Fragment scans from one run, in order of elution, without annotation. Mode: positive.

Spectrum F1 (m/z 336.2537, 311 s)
minor (below 15%): 177.057; 179.161; 101.072
moderate (15-50%): 70.065
major (above 50% of base peak): 178.158

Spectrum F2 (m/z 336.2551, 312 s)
minor (below 15%): 177.057; 206.173; 72.078; 110.116; 300.237; 101.070
moderate (15-50%): 179.162; 70.066
major (above 50% of base peak): 178.161

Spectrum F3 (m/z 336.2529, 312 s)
minor (below 15%): 110.118; 72.083; 109.098; 100.074
moderate (15-50%): 70.064; 179.159
major (above 50% of base peak): 178.159

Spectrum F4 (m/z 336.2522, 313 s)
minor (below 15%): 179.163; 109.106
moderate (15-50%): 70.065
major (above 50% of base peak): 178.160

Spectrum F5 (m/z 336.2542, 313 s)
minor (below 15%): 101.073; 72.080
moderate (15-50%): 70.065; 179.164
major (above 50% of base peak): 178.159

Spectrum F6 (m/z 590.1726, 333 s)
minor (below 15%): 275.132; 130.086; 275.172; 128.071; 238.099; 127.037; 318.073; 413.689; 109.032
moderate (15-50%): 70.066; 256.118; 317.063
major (above 50% of base peak): 274.130

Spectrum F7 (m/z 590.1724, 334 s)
minor (below 15%): 275.131; 238.103; 112.078; 109.031; 127.038; 487.460; 251.118; 257.111; 128.068; 318.074; 579.301
moderate (15-50%): 70.067; 256.120; 130.084; 317.066
major (above 50% of base peak): 274.128

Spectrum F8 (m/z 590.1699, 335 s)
minor (below 15%): 275.127; 128.069; 238.108; 112.077; 318.064; 187.062; 110.060; 127.040; 97.031; 257.126; 317.131; 99.041; 109.030; 107.056
moderate (15-50%): 256.119; 70.065; 130.087; 317.066
major (above 50% of base peak): 274.131

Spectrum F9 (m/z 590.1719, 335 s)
minor (below 15%): 128.070; 187.057; 145.050; 238.102; 127.039; 112.072; 71.053
moderate (15-50%): 70.065; 256.119; 317.069; 130.086; 275.129
major (above 50% of base peak): 274.129

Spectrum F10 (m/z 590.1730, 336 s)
minor (below 15%): 130.087; 275.129; 127.039; 238.113; 187.062; 112.078; 274.230; 145.050; 318.058
moderate (15-50%): 70.065; 256.117; 317.066
major (above 50% of base peak): 274.130

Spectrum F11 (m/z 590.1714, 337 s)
minor (below 15%): 130.087; 275.135; 128.072; 238.111
moderate (15-50%): 70.065; 317.065; 256.120
major (above 50% of base peak): 274.128

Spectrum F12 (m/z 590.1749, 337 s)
minor (below 15%): 275.136; 238.107; 145.048; 128.072; 318.061; 110.060
moderate (15-50%): 70.065; 256.119; 130.086; 317.067
major (above 50% of base peak): 274.127

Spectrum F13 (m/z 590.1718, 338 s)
minor (below 15%): 128.070; 238.110; 112.077; 110.061; 187.059; 318.068
moderate (15-50%): 256.121; 317.063; 275.131; 130.085
major (above 50% of base peak): 274.130; 70.065

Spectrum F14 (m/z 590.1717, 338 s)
minor (below 15%): 275.130; 238.105; 187.061; 110.060; 128.070; 109.028; 127.039
moderate (15-50%): 70.065; 256.117; 317.063; 130.086
major (above 50% of base peak): 274.130

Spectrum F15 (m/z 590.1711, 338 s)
minor (below 15%): 317.069; 238.107; 110.058; 128.071; 112.078; 127.038; 109.029; 257.127; 276.138
moderate (15-50%): 70.066; 256.119; 130.087; 275.132
major (above 50% of base peak): 274.130

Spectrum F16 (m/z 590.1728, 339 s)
minor (below 15%): 275.133; 238.109; 128.070; 110.059; 109.028
moderate (15-50%): 70.064; 130.086; 256.120; 317.065
major (above 50% of base peak): 274.129

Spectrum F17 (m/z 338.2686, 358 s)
minor (below 15%): 181.187; 145.027
moderate (15-50%): 177.055
major (above 50% of base peak): 180.175

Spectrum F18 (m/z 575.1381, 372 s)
minor (below 15%): 178.056; 340.111; 201.037; 321.102; 159.027
moderate (15-50%): 339.104
major (above 50% of base peak): 177.054

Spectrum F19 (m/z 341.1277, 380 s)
minor (below 15%): 187.074; 133.068; 199.076; 231.083; 291.099; 279.105; 219.080; 263.107; 259.077; 138.065; 292.108; 311.130; 247.075; 252.107; 280.111; 191.084; 162.066; 311.172; 203.087; 248.090; 277.089; 105.071; 296.107; 122.035
moderate (15-50%): 175.077; 251.106; 161.061
major (above 50% of base peak): 137.060

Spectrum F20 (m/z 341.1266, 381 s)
minor (below 15%): 259.072; 133.067; 219.080; 161.065; 187.077; 292.107; 291.103; 199.075; 260.082; 231.080; 247.079; 138.064; 232.085; 220.087; 296.107; 252.117; 280.113; 311.131; 191.076; 176.079; 248.084; 263.109; 189.094; 172.064
moderate (15-50%): 251.105; 175.077; 279.102
major (above 50% of base peak): 137.060

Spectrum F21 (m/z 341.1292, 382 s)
minor (below 15%): 279.097; 219.079; 292.104; 199.079; 231.078; 138.063; 291.105; 133.066; 276.084; 263.109; 248.081; 259.076; 277.090; 247.079; 296.098; 109.070; 252.109; 260.082; 191.080; 232.077; 311.132; 203.089; 94.046
moderate (15-50%): 251.109; 187.078; 175.076; 161.059
major (above 50% of base peak): 137.059

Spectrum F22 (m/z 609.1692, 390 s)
minor (below 15%): 464.145; 302.076; 163.045; 177.058; 264.092; 129.057
moderate (15-50%): 463.126
major (above 50% of base peak): 301.069

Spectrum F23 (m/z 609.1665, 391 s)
minor (below 15%): 464.138; 309.106; 85.028; 463.320; 147.045
moderate (15-50%): 302.073
major (above 50% of base peak): 301.071; 463.126

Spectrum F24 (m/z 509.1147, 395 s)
minor (below 15%): 85.030; 145.048; 292.141; 149.089; 274.171; 177.051
moderate (15-50%): 348.089
major (above 50% of base peak): 347.075

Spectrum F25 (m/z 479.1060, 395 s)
minor (below 15%): 85.028; 145.049; 127.040
moderate (15-50%): 318.069
major (above 50% of base peak): 317.067

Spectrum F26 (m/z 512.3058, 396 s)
minor (below 15%): 494.318; 123.112; 347.079; 293.142; 130.085; 109.098; 275.131; 349.074; 110.097
moderate (15-50%): 274.127; 70.067; 256.131; 203.180; 177.060; 348.081
major (above 50% of base peak): 292.142

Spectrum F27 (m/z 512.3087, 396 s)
minor (below 15%): 203.187; 494.306; 147.117; 349.088; 348.119; 119.084; 495.299; 293.143; 293.197; 85.028; 347.069; 154.055; 109.094; 184.119; 350.112
moderate (15-50%): 70.065; 177.054; 256.112; 130.087; 348.079
major (above 50% of base peak): 292.139; 274.128

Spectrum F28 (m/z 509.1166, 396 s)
minor (below 15%): 85.027; 292.150; 274.132
moderate (15-50%): 348.082
major (above 50% of base peak): 347.077

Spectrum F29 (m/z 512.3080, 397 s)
minor (below 15%): 349.088; 293.143; 130.086; 347.067; 275.127; 275.187; 145.045; 256.120; 112.076; 147.111; 495.309; 105.074; 71.060; 178.057; 127.043
moderate (15-50%): 70.065; 177.055; 348.082; 203.178; 494.304
major (above 50% of base peak): 292.139; 274.130

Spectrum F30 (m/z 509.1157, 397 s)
minor (below 15%): 85.029; 292.140; 127.039; 145.052; 349.089
moderate (15-50%): 348.078
major (above 50% of base peak): 347.076

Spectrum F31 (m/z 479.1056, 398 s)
minor (below 15%): 85.029
moderate (15-50%): 318.069
major (above 50% of base peak): 317.066

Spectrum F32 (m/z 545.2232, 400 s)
minor (below 15%): 207.141; 339.099; 178.059; 145.027; 147.074; 321.138; 109.107; 163.186
major (above 50% of base peak): 177.056

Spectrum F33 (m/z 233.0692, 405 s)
minor (below 15%): 174.063; 115.055; 145.063; 161.054; 117.068; 188.082; 147.077; 155.058; 189.087; 107.082; 130.070; 143.043; 158.068; 157.065; 144.064; 172.050; 131.049; 146.078; 176.081; 121.064
moderate (15-50%): 160.049; 129.071; 187.074; 128.061
major (above 50% of base peak): 175.075

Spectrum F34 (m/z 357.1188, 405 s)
minor (below 15%): 233.080; 189.090; 187.075; 138.063; 174.072
moderate (15-50%): 175.074
major (above 50% of base peak): 137.061

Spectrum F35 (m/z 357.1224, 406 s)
minor (below 15%): 233.081; 189.093; 138.066; 187.077; 174.071; 177.051; 279.095
moderate (15-50%): 175.075
major (above 50% of base peak): 137.060

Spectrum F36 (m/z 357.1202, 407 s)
minor (below 15%): 233.079; 138.062; 176.080; 189.088; 187.078; 279.096; 177.063
moderate (15-50%): 175.076
major (above 50% of base peak): 137.060

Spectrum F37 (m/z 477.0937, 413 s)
minor (below 15%): 302.074; 317.068; 302.129; 159.098
moderate (15-50%): 177.055
major (above 50% of base peak): 301.069

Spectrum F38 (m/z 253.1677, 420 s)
minor (below 15%): 105.069; 79.053; 157.100; 147.082; 69.068; 218.159; 121.108; 85.031
moderate (15-50%): 109.065; 217.157; 133.102; 81.071; 189.167; 107.085; 119.085; 125.095; 95.088; 175.114; 162.100; 135.082; 135.115; 175.146; 199.149; 93.070; 109.100; 149.099
major (above 50% of base peak): 161.099; 123.117

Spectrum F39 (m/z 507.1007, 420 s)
minor (below 15%): 253.173; 177.055; 177.126; 236.173; 218.165; 331.192; 161.094; 253.210; 502.761; 123.117
moderate (15-50%): 217.158; 332.088; 235.169
major (above 50% of base peak): 331.083

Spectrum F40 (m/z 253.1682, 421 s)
minor (below 15%): 162.100; 93.068; 95.084; 147.119; 105.069; 199.149; 175.140; 121.100; 159.116; 111.083; 124.121; 148.119; 91.055
moderate (15-50%): 123.114; 81.069; 107.085; 125.096; 217.157; 135.078; 133.101; 189.166; 119.085; 109.066; 175.111; 157.103; 149.130; 135.113
major (above 50% of base peak): 161.096

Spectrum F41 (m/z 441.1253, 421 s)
minor (below 15%): 178.057; 291.148; 145.028; 167.033; 189.091; 291.115; 93.880
moderate (15-50%): 97.029
major (above 50% of base peak): 177.056

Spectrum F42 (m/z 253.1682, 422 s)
minor (below 15%): 135.114; 121.104; 93.070; 149.102; 85.029; 190.170; 69.070; 162.101; 136.121; 147.119; 159.115
moderate (15-50%): 123.116; 107.086; 217.158; 133.100; 109.066; 125.098; 95.087; 189.166; 81.071; 175.111; 135.081; 109.100; 119.088; 175.145; 105.068; 157.103
major (above 50% of base peak): 161.096

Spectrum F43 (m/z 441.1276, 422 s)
minor (below 15%): 178.056; 145.027; 167.034; 217.078; 291.093
moderate (15-50%): 97.028
major (above 50% of base peak): 177.054

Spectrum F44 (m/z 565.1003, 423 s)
minor (below 15%): 231.043; 85.029; 159.033; 145.045; 109.031; 201.163; 105.074
moderate (15-50%): 318.064; 177.055; 127.042
major (above 50% of base peak): 317.069

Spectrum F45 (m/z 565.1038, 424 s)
minor (below 15%): 159.025; 85.029; 109.028; 177.051; 105.022; 145.051
moderate (15-50%): 127.039; 318.069
major (above 50% of base peak): 317.067

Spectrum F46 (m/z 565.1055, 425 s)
minor (below 15%): 127.040; 109.028; 145.049; 85.029
moderate (15-50%): 318.067
major (above 50% of base peak): 317.066

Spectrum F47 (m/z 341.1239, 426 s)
minor (below 15%): 279.102; 199.078; 311.128; 231.080; 263.109; 219.080; 191.081; 280.116; 248.095; 177.058; 247.074; 252.106; 131.058; 276.072; 296.118; 133.066; 260.082; 259.094; 277.080; 308.108; 203.087; 255.039; 291.106
moderate (15-50%): 251.105; 161.059; 175.074; 187.076
major (above 50% of base peak): 137.061

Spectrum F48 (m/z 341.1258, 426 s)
minor (below 15%): 291.096; 199.075; 247.072; 219.078; 263.110; 138.063; 252.115; 308.111; 129.069; 191.090; 231.082; 133.068; 149.024; 200.079; 292.116; 105.079; 220.087; 260.083; 311.130
moderate (15-50%): 251.107; 175.075; 161.062; 279.098; 187.076
major (above 50% of base peak): 137.060

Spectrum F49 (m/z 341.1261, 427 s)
minor (below 15%): 279.101; 231.082; 291.108; 133.064; 311.134; 263.128; 219.079; 138.062; 105.067; 248.082; 232.073; 199.085; 252.109; 296.099; 280.110; 292.106; 200.083; 203.090; 247.072; 260.081; 149.059; 177.052; 176.074
moderate (15-50%): 251.108; 161.059; 175.075; 187.074
major (above 50% of base peak): 137.060

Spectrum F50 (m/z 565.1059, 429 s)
minor (below 15%): 127.040; 85.028; 159.029; 145.050; 109.029
moderate (15-50%): 318.068
major (above 50% of base peak): 317.066

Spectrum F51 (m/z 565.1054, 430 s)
minor (below 15%): 159.031; 145.052; 85.029; 109.030; 105.020
moderate (15-50%): 318.068; 127.038
major (above 50% of base peak): 317.065

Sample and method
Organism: Eremophila youngii
MS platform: micrOTOF-Q II
Material: leaf extract
Phylogenetic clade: h3
Setting: eremean
Dataset: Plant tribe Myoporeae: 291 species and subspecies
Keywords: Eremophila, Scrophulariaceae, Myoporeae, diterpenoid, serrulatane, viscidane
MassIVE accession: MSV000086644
